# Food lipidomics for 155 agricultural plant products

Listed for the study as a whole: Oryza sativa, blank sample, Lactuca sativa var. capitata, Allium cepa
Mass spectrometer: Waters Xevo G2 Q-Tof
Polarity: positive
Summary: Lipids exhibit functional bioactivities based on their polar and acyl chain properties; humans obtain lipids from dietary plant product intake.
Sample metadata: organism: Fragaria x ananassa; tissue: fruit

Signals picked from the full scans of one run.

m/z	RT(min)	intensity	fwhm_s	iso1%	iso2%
188.957	2.02	8.1e2	15	-	-
171.150	2.02	4.8e2	2	-	-
496.325	2.03	6.3e2	2	-	-
391.285	2.03	2.8e2	1	-	-
128.107	2.04	2.9e2	1	-	-
190.954	2.05	7.6e2	5	-	-
199.169	2.05	4.7e2	3	-	-
149.021	2.05	5.9e2	3	-	-
675.440	2.05	3.0e2	4	-	-
336.324	2.05	3.6e2	1	-	-
125.107	2.05	2.8e2	4	-	-
144.985	2.05	2.6e2	2	-	-
215.015	2.06	2.8e2	3	-	-
107.070	2.06	2.7e2	3	-	-
219.180	2.06	2.4e2	3	-	-
391.270	2.07	3.3e2	2	-	-
706.464	2.08	4.9e2	5	-	-
149.025	2.08	3.7e2	2	-	-
674.434	2.08	7.0e2	3	-	-
707.461	2.09	6.6e2	2	-	-
190.959	2.09	4.2e2	5	-	-
169.125	2.10	3.5e2	4	-	-
169.137	2.10	3.1e2	2	-	-
128.104	2.10	2.2e2	8	-	-
149.022	2.10	5.0e2	3	-	-
300.290	2.10	3.6e2	2	-	-
228.195	2.10	3.2e2	1	-	-
170.125	2.11	4.4e2	2	-	-
196.999	2.11	3.3e2	3	-	-
255.233	2.11	2.7e2	3	-	-
197.002	2.12	2.7e2	3	-	-
207.157	2.12	2.5e2	1	-	-
279.088	2.12	2.4e2	3	-	-
712.460	2.12	2.6e2	2	-	-
179.074	2.13	5.6e2	4	-	-
358.368	2.14	5.8e2	4	-	-
190.956	2.16	6.3e2	4	-	-
567.305	2.17	4.3e2	5	50	-
139.122	2.17	2.4e2	6	-	-
300.297	2.17	2.2e2	5	-	-
171.153	2.18	6.3e2	4	-	-
624.434	2.18	5.2e2	3	-	-
604.350	2.19	2.6e2	4	-	-
149.928	2.20	6.8e2	4	-	-
567.285	2.20	2.9e2	6	-	-
185.079	2.21	2.2e2	3	-	-
179.071	2.22	4.0e2	6	-	-
183.146	2.22	3.4e2	3	-	-
355.282	2.22	2.6e2	8	-	-
263.234	2.23	6.6e2	8	-	-
300.289	2.25	4.7e2	6	-	-
139.119	2.26	2.9e2	5	-	-
197.001	2.26	2.5e2	6	-	-
170.132	2.29	6.9e2	6	-	-
185.117	2.29	6.2e2	4	-	-
171.151	2.30	5.1e2	4	-	-
279.089	2.30	2.4e2	4	-	-
149.930	2.32	7.8e2	11	-	-
215.018	2.34	2.2e2	5	-	-
593.279	2.34	7.8e2	4	-	-
726.482	2.34	3.6e2	3	-	-
731.430	2.34	4.2e2	2	-	-
569.398	2.35	5.4e2	2	-	-
167.035	2.35	2.3e2	4	-	-
301.214	2.36	4.5e2	1	-	-
149.025	2.36	4.7e2	1	-	-
177.052	2.36	3.5e2	1	-	-
271.266	2.36	3.0e2	4	-	-
170.127	2.37	5.1e2	2	-	-
207.153	2.37	2.9e2	2	-	-
568.405	2.37	3.9e2	2	-	-
714.463	2.37	2.8e2	2	-	-
568.390	2.38	3.1e2	2	-	-
190.961	2.38	7.6e2	2	-	-
183.152	2.38	2.5e2	2	-	-
439.363	2.38	2.5e2	1	-	-
462.416	2.38	3.6e2	1	-	-
111.094	2.38	3.6e2	1	-	-
581.400	2.38	2.9e2	4	-	-
678.481	2.38	2.9e2	2	-	-
128.107	2.38	2.3e2	6	-	-
129.105	2.39	2.7e2	2	-	-
490.444	2.39	2.2e2	2	-	-
726.476	2.40	2.5e2	3	64	-
301.212	2.41	2.8e2	3	-	-
331.280	2.41	2.7e2	2	-	-
714.475	2.41	5.5e2	2	-	-
453.359	2.41	4.9e2	2	-	-
129.102	2.42	5.7e2	2	-	-
580.406	2.42	5.1e2	2	-	-
414.369	2.42	4.9e2	1	-	-
149.024	2.42	5.2e2	5	-	-
313.270	2.42	3.0e2	2	-	-
114.093	2.43	2.7e2	2	-	-
413.354	2.44	6.3e2	2	-	-
525.378	2.44	5.4e2	1	-	-
196.997	2.45	2.3e2	2	-	-
170.128	2.45	5.7e2	5	-	-
169.131	2.45	5.2e2	5	-	-
354.341	2.45	2.2e2	3	-	-
188.958	2.46	9.3e2	10	-	-
169.136	2.46	2.8e2	3	-	-
142.123	2.47	3.1e2	2	-	-
127.112	2.47	2.4e2	2	-	-
199.170	2.48	5.5e2	2	-	-
285.218	2.48	2.6e2	1	-	-
149.931	2.48	9.1e2	10	-	-
151.121	2.48	3.1e2	4	-	-
313.274	2.48	4.3e2	2	-	-
170.133	2.49	3.7e2	3	-	-
199.168	2.50	4.4e2	3	-	-
283.289	2.51	4.8e2	2	-	-
336.322	2.51	3.7e2	2	-	-
149.023	2.51	3.5e2	1	-	-
371.099	2.51	3.8e2	3	-	-
313.282	2.51	3.3e2	2	-	-
190.958	2.52	7.2e2	21	-	-
118.087	2.52	2.3e2	2	-	-
171.150	2.53	7.9e2	4	-	-
601.427	2.53	4.7e2	3	-	-
129.101	2.53	2.3e2	2	-	-
567.389	2.54	6.2e2	4	-	-
170.128	2.54	5.5e2	5	-	-
196.998	2.54	2.8e2	2	-	-
128.108	2.54	2.2e2	2	-	-
379.280	2.54	2.2e2	2	-	-
169.131	2.54	3.3e2	4	-	-
147.930	2.55	6.8e2	3	-	-
129.105	2.55	2.8e2	2	-	-
567.373	2.55	9.4e2	2	-	-
357.302	2.55	5.4e2	3	-	-
111.093	2.55	2.3e2	2	-	-
440.367	2.55	7.3e2	2	-	-
690.471	2.55	5.6e2	1	-	-
301.219	2.56	3.3e2	2	-	-
149.929	2.56	6.6e2	3	-	-
678.468	2.57	5.3e2	2	-	-
601.407	2.57	4.6e2	3	-	-
391.280	2.57	3.8e2	2	-	-
441.364	2.57	3.5e2	3	-	-
247.168	2.57	3.0e2	2	-	-
207.164	2.58	4.1e2	2	-	-
594.416	2.58	3.8e2	5	-	-
215.014	2.58	5.5e2	2	-	-
191.179	2.58	2.2e2	3	-	-
142.122	2.59	2.9e2	1	-	-
440.356	2.59	1.0e3	6	-	-
283.271	2.59	3.3e2	1	-	-
328.315	2.59	2.5e2	2	-	-
690.468	2.60	4.1e2	3	-	-
636.425	2.60	2.6e2	4	-	-
283.284	2.60	6.6e2	5	-	-
169.136	2.60	3.5e2	6	-	-
690.459	2.60	2.6e2	4	-	-
147.925	2.61	3.0e2	3	-	-
600.407	2.61	5.9e2	2	-	-
297.278	2.61	2.2e2	3	-	-
391.285	2.61	3.0e2	2	-	-
170.126	2.62	5.4e2	2	-	-
139.124	2.63	2.9e2	6	-	-
114.092	2.64	2.6e2	2	-	-
215.018	2.64	2.6e2	2	-	-
301.218	2.65	3.8e2	2	-	-
149.932	2.65	9.7e2	18	-	-
328.328	2.65	7.6e2	1	-	-
128.107	2.66	4.3e2	2	-	-
171.148	2.66	8.4e2	6	-	-
129.101	2.66	3.0e2	2	-	-
600.434	2.66	2.5e2	3	-	-
271.274	2.67	7.5e2	3	-	-
210.130	2.67	4.0e2	4	-	-
199.175	2.67	2.5e2	1	-	-
567.378	2.67	9.4e2	1	-	-
170.131	2.67	8.8e2	3	-	-
271.278	2.68	5.2e2	3	-	-
281.213	2.68	3.1e2	2	-	-
215.022	2.68	2.8e2	2	-	-
147.925	2.70	5.6e2	2	-	-
716.491	2.70	2.9e2	4	-	-
187.127	2.70	2.7e2	2	-	-
171.132	2.70	2.2e2	4	-	-
284.293	2.71	3.4e2	3	-	-
191.138	2.71	2.5e2	3	-	-
173.132	2.71	4.9e2	2	-	-
271.227	2.71	2.4e2	3	-	-
193.158	2.72	7.7e2	2	-	-
567.393	2.72	4.9e2	2	-	-
175.149	2.72	4.9e2	3	-	-
149.023	2.72	3.9e2	4	-	-
163.148	2.72	2.3e2	2	-	-
445.405	2.72	4.8e2	2	-	-
226.183	2.72	3.4e2	2	-	-
391.276	2.74	3.7e2	1	-	-
328.320	2.75	6.2e2	2	-	-
127.075	2.75	2.9e2	2	-	-
566.385	2.75	7.5e2	2	-	-
190.957	2.75	7.8e2	6	-	-
215.021	2.75	2.3e2	3	-	-
171.152	2.76	4.3e2	3	-	-
169.128	2.76	2.5e2	2	-	-
